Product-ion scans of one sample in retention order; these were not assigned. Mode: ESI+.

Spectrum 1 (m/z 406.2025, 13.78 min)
peak      Ion m/z   abundance
=============================
1         73.0291   2
2         195.0922  4
3         212.1179  100
4         213.1212  12
5         313.1443  5
6         406.2024  25

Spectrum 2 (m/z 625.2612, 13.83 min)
peak      Ion m/z   abundance
=============================
1         104.1072  6
2         164.1234  2
3         176.0230  2
4         184.0727  3
5         202.0641  11
6         233.8783  2
7         255.1986  2
8         296.8472  2
9         399.4829  2
10        625.2602  100

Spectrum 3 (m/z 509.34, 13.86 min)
peak      Ion m/z   abundance
=============================
1         86.0969   3
2         104.1073  45
3         184.0732  100
4         492.3441  10

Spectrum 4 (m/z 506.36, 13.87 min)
peak      Ion m/z   abundance
=============================
1         104.1072  8
2         168.0782  100
3         169.0813  3
4         184.0731  12
5         195.0024  22
6         311.2581  7
7         488.3487  7
8         489.3597  3
9         506.3599  11

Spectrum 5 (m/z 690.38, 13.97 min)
peak      Ion m/z   abundance
=============================
1         109.1014  3
2         123.1171  2
3         237.2208  5
4         239.2364  5
5         338.3049  3
6         356.3153  13
7         357.3195  3
8         374.3255  5
9         549.4874  100
10        550.4908  40

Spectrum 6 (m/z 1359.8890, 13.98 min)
peak      Ion m/z   abundance
=============================
1         104.1074  15
2         311.9872  3
3         435.4013  3
4         495.3241  4
5         528.0842  3
6         691.4353  12
7         1359.8865 100

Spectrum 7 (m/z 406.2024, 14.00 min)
peak      Ion m/z   abundance
=============================
1         73.0291   4
2         195.0914  3
3         212.1180  100
4         213.1212  13
5         313.1449  8
6         406.2020  25

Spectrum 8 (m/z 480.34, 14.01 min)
peak      Ion m/z   abundance
=============================
1         92.1072   3
2         104.1074  22
3         109.0667  3
4         168.0783  100
5         184.0732  28
6         280.8703  4
7         308.3296  5
8         325.2737  62
9         326.2774  6
10        423.3773  5
11        461.4273  8
12        462.3340  21
13        480.3435  26

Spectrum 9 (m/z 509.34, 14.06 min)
peak      Ion m/z   abundance
=============================
1         86.0969   3
2         104.1074  46
3         184.0732  100
4         492.3443  11

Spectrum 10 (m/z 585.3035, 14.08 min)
peak      Ion m/z   abundance
=============================
1         69.0709   3
2         81.0704   3
3         83.0861   2
4         89.0599   3
5         95.0858   3
6         104.1072  24
7         121.1011  2
8         135.1169  4
9         155.0102  10
10        184.0735  18
11        251.2369  4
12        325.2732  100
13        326.2763  22
14        385.2787  2
15        397.6753  2
16        479.1852  10
17        480.1893  2

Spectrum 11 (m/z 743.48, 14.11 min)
peak      Ion m/z   abundance
=============================
1         114.8831  3
2         133.0862  7
3         177.1111  4
4         195.0028  100
5         205.2120  3
6         229.9092  3
7         366.1171  3
8         549.4901  12
9         550.4929  4
10        571.4651  5
11        596.5657  4
12        603.5373  29
13        743.4844  6

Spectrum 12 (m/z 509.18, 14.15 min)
peak      Ion m/z   abundance
=============================
1         86.0970   3
2         104.1073  46
3         184.0732  100
4         492.3445  11

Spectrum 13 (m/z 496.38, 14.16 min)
peak      Ion m/z   abundance
=============================
1         86.0970   5
2         104.1073  100
3         105.1106  6
4         124.9998  2
5         184.0732  89
6         185.0767  4
7         341.3041  5
8         478.3271  6
9         496.3732  17

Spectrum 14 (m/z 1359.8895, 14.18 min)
peak      Ion m/z   abundance
=============================
1         104.1073  22
2         133.0160  4
3         158.0009  4
4         272.1317  4
5         331.1401  4
6         926.9429  4
7         1114.4840 4
8         1222.6835 5
9         1359.8877 100

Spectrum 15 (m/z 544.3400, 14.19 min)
peak      Ion m/z   abundance
=============================
1         81.0341   6
2         83.0859   2
3         85.1016   9
4         86.0969   14
5         97.1017   4
6         98.9846   33
7         104.1074  93
8         105.1108  4
9         109.0288  10
10        127.0391  17
11        145.0495  6
12        146.9815  22
13        155.0095  7
14        163.0596  4
15        173.0211  9
16        184.0733  45
17        185.0762  4
18        261.0366  56
19        285.2778  16
20        311.2575  4
21        339.2898  8
22        361.2712  5
23        383.2558  7
24        485.2636  100
25        486.2666  26
26        544.3390  25

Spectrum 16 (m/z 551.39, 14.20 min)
peak      Ion m/z   abundance
=============================
1         86.0970   3
2         104.1075  7
3         184.0732  100
4         185.0768  8
5         533.2792  24
6         534.2813  7

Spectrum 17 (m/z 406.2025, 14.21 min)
peak      Ion m/z   abundance
=============================
1         195.0920  2
2         212.1180  100
3         213.1213  16
4         313.1435  8
5         406.2016  23

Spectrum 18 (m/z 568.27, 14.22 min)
peak      Ion m/z   abundance
=============================
1         104.1074  54
2         109.1012  5
3         120.9662  6
4         155.0098  36
5         179.0659  6
6         184.0732  96
7         207.9981  66
8         265.0114  7
9         325.2721  27
10        326.2723  6
11        361.2722  8
12        368.0025  6
13        387.2273  31
14        388.2288  6
15        405.2349  8
16        463.2217  26
17        464.2284  7
18        481.2324  100
19        482.2327  30
20        524.4604  43
21        525.4634  7
22        543.2976  5
23        568.2784  31

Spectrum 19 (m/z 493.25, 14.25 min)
peak      Ion m/z   abundance
=============================
1         72.0814   3
2         86.0968   3
3         92.0995   4
4         104.1073  100
5         119.0855  4
6         168.0782  68
7         170.0583  2
8         184.0733  58
9         195.0028  86
10        299.2580  24
11        300.2619  4
12        325.2737  9
13        339.2888  10
14        363.1707  15
15        419.2333  2

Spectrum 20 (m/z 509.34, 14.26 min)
peak      Ion m/z   abundance
=============================
1         86.0970   3
2         104.1073  49
3         184.0732  100
4         492.3441  11

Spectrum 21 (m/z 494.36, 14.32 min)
peak      Ion m/z   abundance
=============================
1         72.0815   4
2         86.0962   2
3         104.1073  100
4         105.1108  4
5         112.0407  2
6         119.0861  3
7         125.0006  3
8         133.0863  2
9         168.0783  49
10        169.0828  2
11        184.0733  58
12        195.0025  66
13        196.0046  3
14        294.9374  2
15        299.2578  25
16        300.2614  5
17        325.2737  9
18        339.2863  3
19        353.3048  3
20        396.0691  2
21        437.1899  8
22        477.4246  2
23        494.3630  31

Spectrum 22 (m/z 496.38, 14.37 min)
peak      Ion m/z   abundance
=============================
1         86.0969   4
2         104.1073  100
3         105.1107  6
4         124.9997  2
5         184.0732  91
6         185.0767  5
7         341.3044  4
8         478.3289  7

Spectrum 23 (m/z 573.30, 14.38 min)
peak      Ion m/z   abundance
=============================
1         83.0859   2
2         85.1016   2
3         86.0968   3
4         95.0859   4
5         104.1073  19
6         146.9816  4
7         155.0101  3
8         184.0731  45
9         185.0765  4
10        239.2365  9
11        257.2468  3
12        313.2732  100
13        314.2765  14
14        513.2935  3
15        554.3604  2

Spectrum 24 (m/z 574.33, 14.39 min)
peak      Ion m/z   abundance
=============================
1         81.0704   3
2         83.0860   4
3         95.0859   5
4         97.1016   2
5         104.1072  6
6         109.1015  3
7         123.1168  2
8         155.0101  3
9         184.0731  15
10        185.0764  3
11        239.2365  10
12        240.2397  3
13        257.2473  3
14        313.2731  100
15        314.2767  26
16        315.2791  3

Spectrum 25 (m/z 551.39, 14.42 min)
peak      Ion m/z   abundance
=============================
1         86.0969   3
2         104.1074  5
3         184.0732  100
4         185.0767  7
5         186.0772  3
6         533.2792  27
7         534.2822  10

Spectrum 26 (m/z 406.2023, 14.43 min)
peak      Ion m/z   abundance
=============================
1         73.0290   5
2         92.0997   2
3         195.0923  3
4         212.1180  100
5         213.1217  16
6         313.1455  10
7         406.2018  23

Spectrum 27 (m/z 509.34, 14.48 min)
peak      Ion m/z   abundance
=============================
1         86.0968   3
2         104.1073  52
3         184.0732  100
4         492.3441  11

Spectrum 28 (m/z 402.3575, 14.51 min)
peak      Ion m/z   abundance
=============================
1         283.2627  100
2         284.2661  22
3         402.3568  22

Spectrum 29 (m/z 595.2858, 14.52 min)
peak      Ion m/z   abundance
=============================
1         57.0708   2
2         71.0861   2
3         104.1074  37
4         112.0214  2
5         119.0628  2
6         142.1769  2
7         168.1747  2
8         184.0727  9
9         265.0068  5
10        283.0186  100
11        284.0232  4
12        313.2739  39
13        314.2766  9
14        377.9761  3
15        386.8233  2
16        393.3743  2
17        415.2240  3
18        535.2806  3

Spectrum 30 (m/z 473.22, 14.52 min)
peak      Ion m/z   abundance
=============================
1         69.0703   3
2         81.0704   4
3         89.0600   4
4         99.0805   2
5         105.0339  10
6         149.0231  52
7         150.0262  2
8         221.1167  39
9         222.1199  4
10        235.0962  11
11        299.2577  20
12        300.2608  100
13        301.2646  9
14        305.7022  2
15        455.2070  4

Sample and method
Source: Theonella swinhoei
MS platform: Q Exactive
Preparation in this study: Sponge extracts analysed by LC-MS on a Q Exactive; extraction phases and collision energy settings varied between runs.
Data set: Theonella swinhoei (white chemotype)
